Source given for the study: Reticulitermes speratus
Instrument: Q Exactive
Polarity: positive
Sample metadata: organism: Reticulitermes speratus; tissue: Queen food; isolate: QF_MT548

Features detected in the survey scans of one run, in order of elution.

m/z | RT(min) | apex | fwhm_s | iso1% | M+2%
235.1370 | 31.14 | 2.6e4 | 100 | - | -
905.5135 | 31.14 | 2.6e4 | 7 | - | -
287.1658 | 31.14 | 2.5e4 | 13 | - | -
883.5314 | 31.17 | 1.3e5 | 11 | 57 | -
937.4618 | 31.17 | 3.7e4 | 9 | - | -
921.4882 | 31.20 | 4.6e4 | 9 | 62 | -
718.5389 | 31.20 | 4.6e4 | 11 | 46 | -
601.5193 | 31.20 | 3.3e4 | 9 | - | -
710.4732 | 31.23 | 3.9e4 | 11 | - | -
726.4476 | 31.23 | 3.6e4 | 11 | - | -
511.8296 | 31.23 | 3.5e4 | 42 | - | -
362.9909 | 31.32 | 1.3e5 | 6 | - | -
392.9940 | 31.32 | 9.3e4 | 6 | - | -
373.9630 | 31.32 | 6.2e4 | 8 | - | -
359.9937 | 31.32 | 5.7e4 | 10 | - | -
304.1926 | 31.35 | 1.0e5 | 80 | 16 | 13
668.4792 | 31.35 | 5.9e4 | 28 | 39 | 77
287.1701 | 31.35 | 2.3e4 | 61 | - | -
305.2687 | 31.37 | 2.8e4 | 27 | - | -
304.2873 | 31.40 | 2.5e4 | 23 | - | -
676.4912 | 31.43 | 4.8e4 | 16 | 44 | -
361.9126 | 31.43 | 3.2e4 | 21 | - | -
744.5544 | 31.46 | 1.1e5 | 14 | 39 | 19
410.3991 | 31.46 | 3.1e4 | 10 | - | -
305.2325 | 31.56 | 3.7e4 | 51 | - | -
305.2687 | 31.59 | 2.5e4 | 19 | - | -
924.2703 | 31.61 | 4.3e4 | 9 | 73 | 85
806.5703 | 31.61 | 3.7e4 | 15 | 46 | -
688.4919 | 31.61 | 3.3e4 | 8 | 45 | -
304.2181 | 31.67 | 1.1e5 | 23 | - | -
706.5388 | 31.67 | 8.0e4 | 12 | 35 | -
511.8295 | 31.67 | 3.0e4 | 31 | - | -
640.4472 | 31.69 | 4.4e4 | 15 | - | -
304.2975 | 31.69 | 3.7e4 | 41 | - | -
412.4152 | 31.69 | 2.9e4 | 12 | - | -
642.4450 | 31.69 | 2.9e4 | 15 | - | -
714.5074 | 31.72 | 3.2e4 | 13 | - | -
260.1491 | 31.72 | 2.3e4 | 73 | - | -
665.4997 | 31.75 | 6.6e4 | 10 | 47 | -
681.4739 | 31.75 | 5.1e4 | 15 | 30 | -
458.1618 | 31.75 | 2.4e4 | 107 | - | -
676.4911 | 31.81 | 5.3e4 | 10 | 34 | -
820.5260 | 31.81 | 5.1e4 | 10 | - | -
804.5522 | 31.81 | 4.4e4 | 10 | 51 | -
401.2620 | 31.81 | 2.4e4 | 31 | - | -
304.1862 | 31.84 | 5.3e4 | 31 | - | -
808.5852 | 31.84 | 4.6e4 | 12 | 58 | -
455.4096 | 31.87 | 5.0e4 | 11 | - | -
305.2688 | 31.87 | 3.0e4 | 20 | - | -
341.9561 | 31.87 | 2.4e4 | 85 | - | -
472.4364 | 31.89 | 7.6e4 | 11 | 37 | -
513.2934 | 31.89 | 3.1e4 | 10 | - | -
461.2796 | 31.91 | 8.1e4 | 10 | - | -
429.3316 | 31.91 | 7.0e4 | 11 | 38 | -
744.5545 | 31.91 | 5.7e4 | 11 | 41 | 27
493.3656 | 31.91 | 3.5e4 | 8 | - | -
529.2673 | 31.91 | 3.2e4 | 10 | - | -
1210.8124 | 31.91 | 2.8e4 | 6 | - | -
702.5072 | 32.02 | 4.1e4 | 9 | - | -
770.5102 | 32.05 | 5.7e4 | 9 | - | -
754.5361 | 32.05 | 3.4e4 | 11 | - | -
288.9186 | 32.05 | 2.6e4 | 34 | - | -
304.3059 | 32.08 | 8.1e4 | 55 | - | -
494.5666 | 32.08 | 5.2e4 | 12 | - | -
385.8168 | 32.08 | 2.8e4 | 113 | - | -
304.2769 | 32.11 | 4.9e4 | 116 | - | -
304.2872 | 32.11 | 3.3e4 | 23 | - | -
688.4919 | 32.14 | 7.3e4 | 11 | 55 | -
522.5973 | 32.14 | 4.2e4 | 9 | - | -
281.2474 | 32.14 | 2.9e4 | 37 | - | -
338.0086 | 32.14 | 2.6e4 | 10 | - | -
445.7899 | 32.17 | 5.9e4 | 77 | - | -
533.3410 | 32.17 | 2.9e4 | 39 | - | -
244.1908 | 32.17 | 2.9e4 | 79 | - | -
344.0343 | 32.17 | 2.9e4 | 74 | - | -
222.1125 | 32.17 | 2.8e4 | 31 | - | -
251.1643 | 32.17 | 2.5e4 | 23 | - | -
725.5580 | 32.19 | 8.8e4 | 13 | 67 | -
423.2752 | 32.19 | 7.3e4 | 17 | - | -
341.1088 | 32.19 | 6.2e4 | 13 | - | -
411.3620 | 32.19 | 5.7e4 | 11 | - | -
642.4446 | 32.19 | 4.0e4 | 25 | - | -
275.8898 | 32.19 | 3.8e4 | 48 | - | -
332.2794 | 32.19 | 3.1e4 | 19 | - | -
357.2360 | 32.19 | 2.4e4 | 27 | - | -
225.1848 | 32.19 | 2.3e4 | 16 | - | -
536.0269 | 32.23 | 9.2e4 | 9 | - | -
304.2247 | 32.23 | 8.0e4 | 11 | - | -
489.8164 | 32.23 | 7.2e4 | 23 | 43 | -
536.2935 | 32.23 | 6.3e4 | 13 | 56 | -
563.1648 | 32.23 | 6.3e4 | 9 | - | -
742.5330 | 32.23 | 5.7e4 | 19 | - | -
640.4474 | 32.23 | 5.0e4 | 30 | - | -
511.8298 | 32.23 | 5.0e4 | 18 | - | -
379.2489 | 32.23 | 3.9e4 | 17 | - | -
557.0939 | 32.23 | 3.5e4 | 9 | - | -
456.8432 | 32.23 | 3.4e4 | 43 | - | -
299.0618 | 32.23 | 3.3e4 | 11 | - | -
397.8140 | 32.23 | 3.1e4 | 43 | - | -
908.2585 | 32.23 | 3.0e4 | 39 | - | -
287.2004 | 32.23 | 2.8e4 | 60 | - | -
906.2601 | 32.26 | 3.3e4 | 34 | - | -
390.8551 | 32.26 | 2.9e4 | 18 | - | -
377.8871 | 32.26 | 2.3e4 | 72 | - | -
307.8378 | 32.26 | 2.3e4 | 95 | - | -
464.4229 | 32.29 | 3.0e4 | 70 | - | -
267.1593 | 32.32 | 2.4e4 | 38 | - | -
304.1949 | 32.35 | 1.0e5 | 26 | - | -
304.2929 | 32.35 | 5.3e4 | 15 | - | -
641.4511 | 32.35 | 2.7e4 | 14 | - | -
586.4387 | 32.37 | 6.3e4 | 9 | - | -
287.2728 | 32.37 | 2.6e4 | 18 | - | -
304.3061 | 32.40 | 8.3e4 | 12 | 19 | -
715.5756 | 32.40 | 7.8e4 | 10 | 42 | -
778.4788 | 32.40 | 7.7e4 | 9 | 42 | -
762.5041 | 32.40 | 6.0e4 | 9 | - | -
550.5922 | 32.40 | 5.9e4 | 10 | 41 | -
572.5255 | 32.40 | 4.5e4 | 10 | - | -
351.3736 | 32.40 | 3.8e4 | 10 | - | -
406.8297 | 32.40 | 3.6e4 | 116 | - | -
593.4553 | 32.40 | 3.6e4 | 7 | - | -
800.4610 | 32.40 | 2.7e4 | 9 | - | -
465.1443 | 32.40 | 2.3e4 | 105 | - | -
838.4983 | 32.43 | 4.4e4 | 9 | - | -
822.5241 | 32.43 | 3.0e4 | 12 | - | -
235.1371 | 32.43 | 2.3e4 | 190 | - | -
368.3886 | 32.46 | 1.2e5 | 8 | 22 | -
382.4044 | 32.46 | 5.9e4 | 9 | - | -
447.3964 | 32.46 | 4.0e4 | 75 | - | -
305.2688 | 32.49 | 3.5e4 | 62 | - | -
510.4886 | 32.52 | 2.9e4 | 8 | - | -
304.2818 | 32.56 | 3.2e4 | 41 | - | -
446.2911 | 32.56 | 3.1e4 | 29 | - | -
304.2185 | 32.59 | 1.2e5 | 53 | - | -
230.1237 | 32.59 | 4.0e4 | 278 | - | -
305.2325 | 32.59 | 3.6e4 | 8 | - | -
401.2619 | 32.59 | 2.4e4 | 35 | - | -
340.8381 | 32.59 | 2.4e4 | 137 | - | -
728.4633 | 32.64 | 1.3e5 | 9 | 37 | -
494.5660 | 32.64 | 8.5e4 | 10 | - | -
304.2972 | 32.64 | 6.1e4 | 14 | - | -
712.4893 | 32.67 | 1.3e5 | 9 | 44 | -
750.4447 | 32.67 | 6.2e4 | 9 | - | -
683.4890 | 32.67 | 3.7e4 | 13 | - | -
766.4185 | 32.67 | 3.6e4 | 10 | - | -
304.1991 | 32.71 | 5.4e4 | 42 | - | -
304.3130 | 32.74 | 5.3e4 | 26 | - | -
923.5032 | 32.74 | 5.1e4 | 11 | - | -
603.5346 | 32.74 | 2.6e4 | 9 | - | -
438.3790 | 32.74 | 2.3e4 | 121 | - | -
901.5209 | 32.77 | 1.2e5 | 9 | 51 | 22
885.5467 | 32.77 | 1.2e5 | 9 | 46 | -
304.3025 | 32.77 | 8.2e4 | 59 | - | -
907.5281 | 32.77 | 2.8e4 | 7 | - | -
939.4754 | 32.77 | 2.6e4 | 11 | - | -
555.4987 | 32.83 | 5.5e4 | 9 | - | -
593.4544 | 32.83 | 3.1e4 | 9 | - | -
720.5542 | 32.86 | 7.6e4 | 16 | 33 | -
490.3179 | 32.89 | 2.8e4 | 36 | - | -
329.9019 | 32.89 | 2.5e4 | 66 | - | -
413.3779 | 32.91 | 8.0e4 | 11 | 33 | -
304.2770 | 32.91 | 5.6e4 | 41 | - | -
462.8621 | 32.91 | 2.7e4 | 21 | - | -
385.8167 | 32.91 | 2.3e4 | 101 | - | -
379.0134 | 32.97 | 9.4e4 | 8 | - | -
782.5646 | 32.97 | 2.9e4 | 23 | - | -
766.4193 | 33.01 | 5.1e4 | 10 | 31 | -
359.8507 | 33.01 | 2.4e4 | 86 | - | -
750.4452 | 33.05 | 8.9e4 | 10 | 38 | -
734.4710 | 33.05 | 4.6e4 | 10 | - | -
304.2872 | 33.05 | 3.0e4 | 32 | - | -
907.2602 | 33.05 | 2.7e4 | 91 | - | -
389.1119 | 33.05 | 2.6e4 | 31 | - | -
515.1793 | 33.08 | 4.5e4 | 50 | - | -
705.5911 | 33.08 | 4.2e4 | 11 | - | -
379.0135 | 33.11 | 8.9e4 | 9 | - | -
864.5127 | 33.11 | 4.8e4 | 12 | 62 | -
880.5920 | 33.15 | 1.1e5 | 10 | 43 | -
445.3232 | 33.15 | 3.0e4 | 8 | - | -
482.4054 | 33.15 | 2.8e4 | 32 | - | -
784.5263 | 33.19 | 4.7e4 | 16 | - | -
638.6087 | 33.19 | 3.6e4 | 12 | - | -
768.5513 | 33.19 | 3.5e4 | 12 | - | -
426.4306 | 33.22 | 5.6e4 | 9 | - | -
432.2805 | 33.22 | 2.9e4 | 82 | - | -
698.2560 | 33.22 | 2.4e4 | 86 | - | -
343.1647 | 33.22 | 2.3e4 | 64 | - | -
446.2913 | 33.22 | 2.3e4 | 9 | - | -
304.1989 | 33.25 | 6.1e4 | 20 | - | -
304.2769 | 33.25 | 6.0e4 | 20 | - | -
287.2083 | 33.29 | 3.8e4 | 52 | - | -
379.2490 | 33.29 | 3.5e4 | 26 | - | -
808.5832 | 33.31 | 1.4e5 | 19 | 55 | -
668.6189 | 33.31 | 9.5e4 | 11 | 44 | -
295.9566 | 33.35 | 7.5e4 | 783 | - | -
440.4462 | 33.38 | 5.9e4 | 14 | - | -
392.9939 | 33.40 | 6.6e4 | 10 | - | -
362.9909 | 33.40 | 5.7e4 | 10 | - | -
281.0998 | 33.40 | 3.9e4 | 8 | - | -
223.9885 | 33.40 | 2.8e4 | 10 | - | -
